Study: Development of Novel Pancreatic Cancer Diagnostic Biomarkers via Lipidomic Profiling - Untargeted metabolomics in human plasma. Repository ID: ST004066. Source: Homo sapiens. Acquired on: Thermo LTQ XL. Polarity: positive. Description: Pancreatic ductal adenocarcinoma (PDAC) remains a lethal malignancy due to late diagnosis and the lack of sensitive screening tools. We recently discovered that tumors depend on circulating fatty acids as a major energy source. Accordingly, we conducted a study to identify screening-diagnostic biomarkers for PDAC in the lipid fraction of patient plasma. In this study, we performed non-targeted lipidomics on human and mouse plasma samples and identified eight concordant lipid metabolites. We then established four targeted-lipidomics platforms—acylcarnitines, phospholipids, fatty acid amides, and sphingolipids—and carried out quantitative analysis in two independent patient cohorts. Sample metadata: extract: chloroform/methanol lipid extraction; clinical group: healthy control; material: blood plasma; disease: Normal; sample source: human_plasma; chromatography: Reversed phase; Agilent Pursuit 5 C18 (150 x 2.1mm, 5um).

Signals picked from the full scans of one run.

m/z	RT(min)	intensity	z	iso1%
260.193	1.00	6.7e5	-	-
80.947	1.10	2.3e6	-	-
203.052	1.11	1.1e7	-	-
116.070	1.11	1.9e6	-	-
83.046	1.12	1.3e7	-	-
216.922	1.12	2.8e6	-	-
140.068	1.12	2.0e6	-	-
136.048	1.12	1.2e6	-	-
281.171	1.17	3.9e6	-	-
302.143	1.17	2.8e6	-	-
83.021	1.17	1.8e6	-	-
173.078	1.17	1.2e6	-	-
90.976	1.18	6.4e6	-	-
118.086	1.18	4.1e6	-	-
301.140	1.20	1.8e7	-	-
158.963	1.20	5.7e6	-	-
226.951	1.20	5.1e6	-	-
135.002	1.24	1.9e6	-	-
157.083	1.25	3.1e6	-	-
132.101	1.30	9.5e6	-	-
166.086	1.30	2.7e6	-	-
245.135	1.32	3.2e6	-	-
207.158	1.46	8.5e6	-	-
229.140	1.46	8.5e6	-	-
224.185	1.46	3.1e6	-	-
359.203	1.50	2.3e6	-	-
391.229	1.50	1.8e6	-	-
121.122	1.59	5.1e7	1	7
103.111	1.59	2.2e7	1	7
61.064	1.59	1.4e7	-	-
79.075	1.59	5.1e6	-	-
135.101	1.59	1.2e6	-	-
376.258	1.69	3.8e7	1	23
398.240	1.69	9.0e6	1	21
393.285	1.74	2.3e7	1	22
205.074	1.82	1.9e6	-	-
135.101	1.82	1.3e6	-	-
286.143	1.93	3.9e6	-	-
157.083	2.01	6.6e5	-	-
316.247	2.05	7.5e5	-	-
145.017	2.13	1.6e6	-	-
260.236	2.21	3.4e6	-	-
302.143	2.60	1.2e6	-	-
121.122	2.73	4.3e7	-	-
288.289	2.80	3.5e6	-	-
281.171	2.85	5.9e6	-	-
276.216	2.85	1.8e6	-	-
185.117	2.85	1.6e6	-	-
313.143	2.85	1.4e6	-	-
259.190	2.86	1.9e7	1	15
279.158	2.93	2.7e7	1	17
301.140	2.93	9.0e6	1	16
205.085	2.93	5.6e6	-	-
260.236	2.93	4.0e6	-	-
135.101	2.93	9.3e5	-	-
393.310	3.05	2.5e7	1	25
288.289	3.06	2.1e6	-	-
290.283	3.11	4.1e6	-	-
149.023	3.18	4.5e6	-	-
309.203	3.24	1.1e7	1	16
199.169	3.25	3.3e7	1	13
287.221	3.25	2.5e7	1	17
304.248	3.25	1.5e7	1	16
111.116	3.25	8.1e6	-	-
247.226	3.31	1.5e6	-	-
281.171	3.39	1.2e6	-	-
260.193	3.39	8.1e5	-	-
302.143	3.40	1.3e6	-	-
104.115	3.40	1.2e6	-	-
135.101	3.40	9.0e5	-	-
468.307	3.45	2.5e6	-	-
542.323	3.48	1.4e6	-	-
260.193	3.51	8.1e5	-	-
494.323	3.59	3.0e6	-	-
568.338	3.71	1.9e6	-	-
482.322	3.73	1.0e6	-	-
544.338	3.74	3.6e6	-	-
316.320	3.75	1.9e6	-	-
520.338	3.78	1.2e7	1	30
135.101	3.88	7.5e5	-	-
288.268	3.89	1.1e6	-	-
214.252	3.89	9.5e5	-	-
518.320	3.92	1.2e6	-	-
546.354	3.92	9.6e5	-	-
496.338	3.97	2.8e7	1	26
522.353	4.07	1.5e7	1	28
544.336	4.07	8.5e5	-	-
230.247	4.11	5.7e6	-	-
318.315	4.11	1.6e6	-	-
480.343	4.15	3.0e6	-	-
256.262	4.17	8.9e6	-	-
325.309	4.17	7.6e6	1	23
343.319	4.17	4.8e6	-	-
301.140	4.17	3.8e6	-	-
316.320	4.17	2.3e6	-	-
365.302	4.17	1.6e6	-	-
283.262	4.17	1.4e6	-	-
510.354	4.22	2.5e6	-	-
482.360	4.25	3.6e6	-	-
282.278	4.27	8.7e6	-	-
269.226	4.27	4.1e6	-	-
228.232	4.27	1.9e7	1	15
270.278	4.27	2.9e6	-	-
303.289	4.30	2.2e6	-	-
346.273	4.31	3.0e6	-	-
279.158	4.31	1.9e7	1	17
205.085	4.31	3.5e6	-	-
341.268	4.31	2.7e6	-	-
283.274	4.35	4.5e6	-	-
284.294	4.35	1.5e6	-	-
374.325	4.37	1.6e6	-	-
546.351	4.38	2.6e6	-	-
524.369	4.43	1.2e7	1	28
298.309	4.47	9.3e6	1	20
242.247	4.52	3.5e6	-	-
270.278	4.54	1.7e7	1	18
280.161	4.54	2.8e6	-	-
413.265	4.62	5.8e6	1	24
284.294	4.63	5.0e6	-	-
391.283	4.65	3.1e7	1	27
149.023	4.66	4.5e6	-	-
167.033	4.66	1.2e6	-	-
473.316	4.69	1.5e6	-	-
310.309	4.70	1.2e7	1	23
371.315	4.70	4.4e6	-	-
332.292	4.70	3.7e6	-	-
312.325	4.73	3.5e6	-	-
325.309	4.74	9.8e5	-	-
256.262	4.75	5.4e7	1	18
298.309	4.75	2.6e6	-	-
336.325	4.81	3.1e6	-	-
311.305	4.83	2.8e6	-	-
312.325	4.83	1.3e6	-	-
199.169	4.84	8.0e5	-	-
282.278	4.88	4.6e5	-	-
104.115	4.92	4.7e5	-	-
326.341	4.94	9.2e6	1	23
282.278	4.97	9.6e5	-	-
270.278	5.01	4.1e6	-	-
298.309	5.02	1.6e7	1	21
419.314	5.03	6.9e5	-	-
352.356	5.04	1.0e6	-	-
312.325	5.05	1.1e6	-	-
301.140	5.07	3.1e6	-	-
281.171	5.07	5.7e5	-	-
675.675	5.13	2.0e6	-	-
360.322	5.14	7.2e6	1	22
98.984	5.14	1.1e6	-	-
338.341	5.15	3.9e7	1	25
435.358	5.15	2.2e7	1	27
323.234	5.15	1.8e6	-	-
457.340	5.15	1.8e6	-	-
340.356	5.22	5.8e6	1	23
407.384	5.26	2.5e6	-	-
391.283	5.26	1.8e6	-	-
366.322	5.26	1.5e6	-	-
284.294	5.27	3.8e7	1	20
298.309	5.33	1.2e6	-	-
340.320	5.34	6.2e5	-	-
135.101	5.38	4.8e5	-	-
260.193	5.38	4.6e5	-	-
304.248	5.38	4.5e5	-	-
308.294	5.52	1.9e6	-	-
298.309	5.54	6.6e5	-	-
301.140	5.56	4.2e6	1	17
287.220	5.56	5.5e5	-	-
400.341	5.56	1.3e6	-	-
199.169	5.56	7.4e5	-	-
281.171	5.56	7.4e5	-	-
209.051	5.56	5.1e5	-	-
340.356	5.64	1.8e6	-	-
242.283	5.66	4.4e6	1	17
366.372	5.67	1.3e6	-	-
675.542	5.73	1.5e6	1	36
701.556	5.83	1.3e6	1	37
442.353	5.83	1.4e6	-	-
135.101	5.87	3.7e5	-	-
258.278	5.92	1.8e7	1	17
536.429	5.92	7.2e5	-	-
391.283	5.93	5.2e5	-	-
281.171	5.93	4.9e5	-	-
287.221	5.93	4.2e5	-	-
209.051	5.93	4.1e5	-	-
302.143	5.93	3.6e5	-	-
426.356	5.97	5.8e5	-	-
195.035	5.98	3.1e5	-	-
689.556	6.00	5.5e5	-	-
260.192	6.01	3.3e5	-	-
780.552	6.13	7.2e5	1	49
301.140	6.20	9.8e5	-	-
281.171	6.20	2.3e5	-	-
287.221	6.20	2.2e5	-	-
259.272	6.21	1.3e6	-	-
663.452	6.26	6.0e5	1	42
703.572	6.28	2.2e6	1	45
806.568	6.36	5.7e5	1	50
209.051	6.40	1.0e5	-	-
301.140	6.43	1.3e5	-	-
379.353	6.45	1.4e6	1	22
782.567	6.49	8.0e5	1	49
808.582	6.55	1.0e5	-	-
758.566	6.60	1.0e6	1	46
258.278	6.70	1.9e6	1	18
301.140	6.70	6.1e5	-	-
209.051	6.70	2.5e5	-	-
195.035	6.70	2.0e5	-	-
83.046	6.71	1.6e5	-	-
281.171	6.73	1.9e5	-	-
808.583	6.73	2.0e5	-	-
452.481	6.85	2.1e5	-	-
784.582	6.87	1.3e6	1	51
810.599	6.89	3.4e5	-	-
369.350	6.90	1.3e6	1	29
742.572	6.92	6.5e5	1	50
768.588	6.93	1.3e6	1	50
199.168	6.96	3.3e5	-	-
301.140	6.97	2.0e6	1	18
149.023	6.97	7.9e5	-	-
391.283	6.97	4.0e5	-	-
794.604	6.97	2.5e5	-	-
279.158	6.98	4.9e6	1	17
259.189	6.98	1.5e6	-	-
205.085	6.98	1.0e6	-	-
281.171	6.98	3.8e5	-	-
209.051	6.99	3.0e5	-	-
731.604	7.00	3.2e5	-	-
760.583	7.12	9.3e5	1	47
810.598	7.24	4.9e5	1	57
786.599	7.35	7.1e5	1	52
301.140	7.52	3.3e6	1	16
258.278	7.52	1.6e6	-	-
281.171	7.52	7.0e5	-	-
391.283	7.52	4.7e5	-	-
309.203	7.52	3.2e5	-	-
260.192	7.52	2.7e5	-	-
272.294	7.53	4.9e5	-	-
812.614	7.65	4.3e5	-	-
480.512	7.71	1.7e6	1	34
304.247	7.76	3.6e5	-	-
259.190	7.77	2.7e6	-	-
280.161	7.77	1.5e6	-	-
391.283	7.78	6.7e5	-	-
287.221	7.78	4.3e5	-	-
135.101	7.78	3.7e5	-	-
149.023	7.79	1.8e6	-	-
260.193	7.80	4.1e5	-	-
302.143	7.84	4.5e5	-	-
759.637	7.93	3.5e5	-	-
104.115	8.03	2.1e5	-	-
788.615	8.04	4.6e5	1	46
185.092	8.04	2.1e5	-	-
199.169	8.32	5.4e5	-	-
391.283	8.35	7.6e5	-	-
149.023	8.37	1.8e6	-	-
270.315	8.45	3.3e6	-	-
271.318	8.48	6.6e5	-	-
286.310	8.62	1.4e7	-	-
647.457	8.62	5.8e5	-	-
564.461	8.63	5.8e5	-	-
287.313	8.69	2.8e6	-	-
508.543	8.69	2.1e6	1	35
122.125	8.70	5.3e5	-	-
199.169	8.82	4.0e5	-	-
122.125	8.87	5.2e5	-	-
302.143	8.89	9.7e5	-	-
157.083	8.93	4.6e5	-	-
309.203	8.93	4.1e5	-	-
463.447	9.08	4.3e6	1	27
813.683	9.08	4.1e5	-	-
787.667	9.08	3.5e5	-	-
135.101	9.19	3.4e5	-	-
287.303	9.56	8.3e5	-	-
287.312	9.72	7.0e5	-	-
135.101	9.78	3.5e5	-	-
287.299	9.86	7.9e5	-	-
279.158	9.87	1.1e7	-	-
391.283	9.87	9.2e5	-	-
122.125	9.88	5.2e5	-	-
199.169	9.96	4.8e5	-	-
536.575	10.03	1.1e6	-	-
258.278	10.10	2.2e6	-	-
122.125	10.39	4.9e5	-	-
287.298	10.43	6.2e5	-	-
413.265	10.81	3.9e5	-	-
287.313	10.89	7.7e5	-	-
185.092	11.11	3.9e5	-	-
83.046	11.19	5.5e5	-	-
287.313	11.20	6.6e5	-	-
185.092	11.21	4.3e5	-	-
287.296	11.28	6.3e5	-	-
280.161	11.51	1.9e6	-	-
199.169	11.59	4.2e5	-	-
149.023	11.64	2.1e6	-	-
287.313	11.71	7.0e5	-	-
287.313	11.84	8.7e5	-	-
199.169	12.06	4.5e5	-	-
287.312	12.08	8.5e5	-	-
199.168	12.32	4.0e5	-	-
287.313	12.65	5.9e5	-	-
309.203	12.66	8.8e5	-	-
83.046	12.75	7.9e5	-	-
301.140	12.81	1.1e7	1	17
185.092	12.81	5.4e5	-	-
281.171	12.92	2.0e6	-	-
304.248	13.17	4.0e5	-	-
122.125	13.25	4.1e5	-	-
413.265	13.34	5.5e5	-	-
533.525	13.55	1.2e6	-	-
122.125	13.64	4.9e5	-	-
325.309	13.69	3.9e5	-	-
325.309	14.18	3.5e5	-	-
304.247	14.32	4.6e5	-	-
199.169	14.32	4.6e5	-	-
205.085	14.37	2.1e6	-	-
122.125	14.37	5.3e5	-	-
304.248	14.56	4.2e5	-	-
304.247	14.77	4.1e5	-	-
122.125	15.04	4.5e5	-	-
122.125	15.62	3.7e5	-	-
304.248	15.84	4.1e5	-	-
304.247	16.06	3.9e5	-	-
287.221	16.19	4.6e5	-	-
122.125	16.41	4.5e5	-	-
209.051	17.14	9.7e5	-	-
195.035	17.29	5.9e5	-	-
135.101	17.42	6.5e5	-	-
157.083	17.52	1.4e6	-	-
158.963	17.53	2.4e6	-	-
83.046	17.54	4.0e6	-	-
226.951	17.54	2.8e6	-	-
90.976	17.54	2.3e6	-	-
118.122	17.55	7.2e5	-	-
104.115	17.56	7.3e5	-	-
205.074	17.67	2.9e7	1	8
161.065	17.67	6.6e6	-	-
191.022	17.67	4.5e6	-	-
177.043	17.67	2.8e6	-	-
274.975	17.67	1.7e6	-	-
303.077	17.67	1.6e6	-	-
147.050	17.67	1.3e6	-	-
189.097	17.67	3.4e7	1	10
145.017	17.67	2.4e7	-	-
129.039	17.67	7.6e6	-	-
121.122	17.86	3.8e7	-	-
121.122	18.17	4.2e7	-	-
121.122	18.33	4.2e7	-	-
62.068	18.33	5.8e5	-	-
121.122	18.51	4.5e7	-	-
62.068	18.51	5.5e5	-	-
260.193	18.66	5.4e5	-	-
199.168	18.71	5.4e5	-	-
121.122	19.12	4.7e7	-	-
121.122	19.20	3.9e7	-	-
121.122	19.27	4.3e7	-	-
121.122	19.39	4.7e7	-	-
121.122	19.66	4.3e7	-	-
121.122	19.74	4.4e7	-	-
302.143	19.75	6.3e5	-	-
